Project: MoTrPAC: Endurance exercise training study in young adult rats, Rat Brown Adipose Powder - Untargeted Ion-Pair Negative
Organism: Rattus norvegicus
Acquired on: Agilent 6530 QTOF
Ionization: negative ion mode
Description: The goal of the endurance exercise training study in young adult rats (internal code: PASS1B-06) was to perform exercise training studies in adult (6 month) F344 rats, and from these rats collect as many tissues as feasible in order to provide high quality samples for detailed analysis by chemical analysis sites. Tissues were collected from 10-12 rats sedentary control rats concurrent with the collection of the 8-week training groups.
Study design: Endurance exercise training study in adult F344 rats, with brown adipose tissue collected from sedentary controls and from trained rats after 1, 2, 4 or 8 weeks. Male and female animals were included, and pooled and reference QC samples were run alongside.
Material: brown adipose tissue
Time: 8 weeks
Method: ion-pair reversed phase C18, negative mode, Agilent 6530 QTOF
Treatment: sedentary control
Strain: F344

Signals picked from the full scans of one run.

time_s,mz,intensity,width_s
397,943.003,2.9e3,7
397,949.026,2.5e3,7
397,654.981,2.3e3,4
397,611.145,2.1e3,13
397,264.039,2.1e3,7
398,491.114,4.3e3,6
398,498.938,3.9e3,11
398,400.971,3.8e3,13
398,583.062,2.8e3,6
398,767.104,2.5e3,5
398,277.181,2.2e3,13
398,599.033,2.2e3,7
398,909.038,2.2e3,5
399,315.096,6.5e3,5
399,429.154,5.9e3,5
399,379.044,4.3e3,9
399,461.046,4.1e3,9
399,520.998,3.8e3,12
399,421.011,3.8e3,5
399,407.172,3.5e3,4
399,417.002,3.2e3,9
399,116.051,3.2e3,5
399,391.081,3.1e3,6
399,505.140,3.1e3,5
399,501.058,3.0e3,6
399,225.065,3.0e3,5
399,780.953,2.9e3,9
399,342.997,2.6e3,4
399,100.933,2.5e3,15
400,443.075,8.7e3,6
400,132.923,5.3e3,15
400,323.042,5.2e3,5
400,321.074,4.5e3,6
400,431.148,4.4e3,5
400,445.067,4.3e3,5
400,367.088,3.9e3,6
400,387.023,3.8e3,4
400,307.067,3.5e3,6
400,117.929,3.5e3,9
400,99.926,3.2e3,17
400,92.929,3.1e3,5
400,483.024,3.0e3,5
400,449.092,2.9e3,4
400,516.954,2.6e3,12
400,537.032,2.4e3,5
400,587.143,2.3e3,4
400,218.006,2.2e3,19
401,381.009,8.6e3,14
401,438.994,6.3e3,11
401,423.025,5.8e3,12
401,305.023,4.3e3,14
401,385.049,3.6e3,8
401,457.052,3.5e3,5
401,434.949,2.9e3,9
402,397.079,6.1e3,3
403,274.992,9.6e3,20
403,484.958,9.5e3,4
403,432.981,7.4e3,4
403,283.021,5.7e3,5
403,647.014,5.7e3,4
403,335.012,4.6e3,25
403,550.994,4.5e3,6
403,474.998,4.3e3,4
403,408.966,3.4e3,8
403,471.000,3.1e3,8
403,678.955,3.1e3,11
403,566.958,2.9e3,3
403,713.047,2.9e3,6
403,529.003,2.8e3,5
403,907.041,2.7e3,7
403,308.930,2.5e3,9
403,486.957,2.5e3,4
403,582.933,2.3e3,3
403,560.950,2.3e3,8
403,492.982,2.1e3,4
403,1060.930,2.1e3,9
403,366.953,2.1e3,8
404,819.027,7.7e3,6
404,656.972,6.9e3,8
404,420.923,5.1e3,8
404,464.926,4.9e3,9
404,592.937,4.7e3,10
404,437.056,4.3e3,6
404,672.941,3.9e3,12
404,1007.007,3.5e3,5
404,1013.021,3.3e3,5
404,478.945,3.2e3,14
404,834.994,2.6e3,6
404,866.939,2.5e3,5
404,488.968,2.4e3,7
404,1051.948,2.3e3,38
405,991.042,1.0e4,5
405,1016.969,6.7e3,6
405,288.943,5.3e3,7
405,1185.036,5.3e3,5
405,1022.984,5.2e3,9
405,752.993,5.1e3,8
405,1179.020,4.6e3,5
405,380.976,4.0e3,5
405,650.959,3.9e3,8
405,844.956,3.1e3,8
405,1038.947,3.1e3,8
405,594.932,2.5e3,7
405,642.915,2.5e3,4
405,1104.992,2.4e3,6
405,306.893,2.4e3,5
405,840.946,2.1e3,4
406,1069.023,1.1e4,4
406,1075.038,1.0e4,4
406,286.948,9.8e3,9
406,1112.988,9.8e3,6
406,746.978,9.6e3,8
406,634.992,8.9e3,6
406,828.988,8.0e3,6
406,742.967,7.2e3,6
406,574.963,7.2e3,10
406,914.981,6.8e3,4
406,1108.977,6.6e3,4
406,936.964,4.6e3,6
406,1188.983,4.4e3,4
406,1130.957,4.2e3,6
406,470.901,4.2e3,6
406,1119.002,4.1e3,7
406,1110.984,3.8e3,5
406,1194.995,3.7e3,5
406,744.969,3.7e3,4
406,468.903,3.7e3,6
406,458.962,3.6e3,5
406,985.023,3.6e3,5
406,916.987,3.4e3,7
406,467.901,3.3e3,5
406,994.987,3.3e3,5
406,1134.968,2.8e3,7
406,469.902,2.8e3,5
406,938.965,2.6e3,10
406,1001.002,2.6e3,6
406,570.282,2.4e3,6
406,1083.988,2.4e3,4
406,447.002,2.3e3,8
406,1163.057,2.2e3,4
406,1034.942,2.2e3,4
406,298.887,2.1e3,7
407,328.996,9.7e3,11
407,925.007,9.4e3,7
407,250.973,5.4e3,6
407,940.975,4.9e3,8
407,178.884,4.4e3,9
407,764.950,4.3e3,7
407,822.971,4.2e3,6
407,666.057,3.3e3,7
407,946.989,3.2e3,8
407,636.940,2.8e3,7
407,472.903,2.4e3,4
407,226.926,2.3e3,23
407,422.920,2.2e3,7
407,268.936,2.2e3,9
409,435.020,9.7e3,5
409,502.988,7.9e3,6
409,679.010,4.1e3,5
409,768.959,3.4e3,10
409,504.985,2.8e3,7
409,389.096,2.7e3,5
409,700.990,2.7e3,5
410,373.023,1.1e4,7
410,367.054,1.1e4,5
410,506.998,7.4e3,6
410,313.002,5.3e3,5
410,524.970,5.0e3,6
410,369.050,4.2e3,4
410,437.016,3.7e3,5
411,305.055,1.1e4,5
411,379.038,1.1e4,6
411,263.007,1.0e4,5
411,395.004,9.8e3,6
411,349.081,9.2e3,4
411,439.029,8.4e3,5
411,457.001,7.7e3,5
411,445.047,7.6e3,6
411,543.076,7.4e3,5
411,265.003,6.5e3,5
411,352.956,5.5e3,6
411,319.017,5.4e3,6
411,355.099,5.4e3,4
411,401.020,5.2e3,9
411,611.042,5.1e3,5
411,499.050,4.6e3,6
411,477.010,4.6e3,12
411,493.083,4.6e3,4
411,513.014,4.2e3,5
411,416.994,4.2e3,4
411,389.036,4.1e3,4
411,583.032,4.1e3,4
411,521.031,3.8e3,5
411,311.071,3.7e3,4
411,475.110,3.4e3,4
411,458.998,3.4e3,5
411,410.982,3.0e3,5
411,323.027,2.9e3,4
411,455.023,2.5e3,7
411,174.992,2.4e3,6
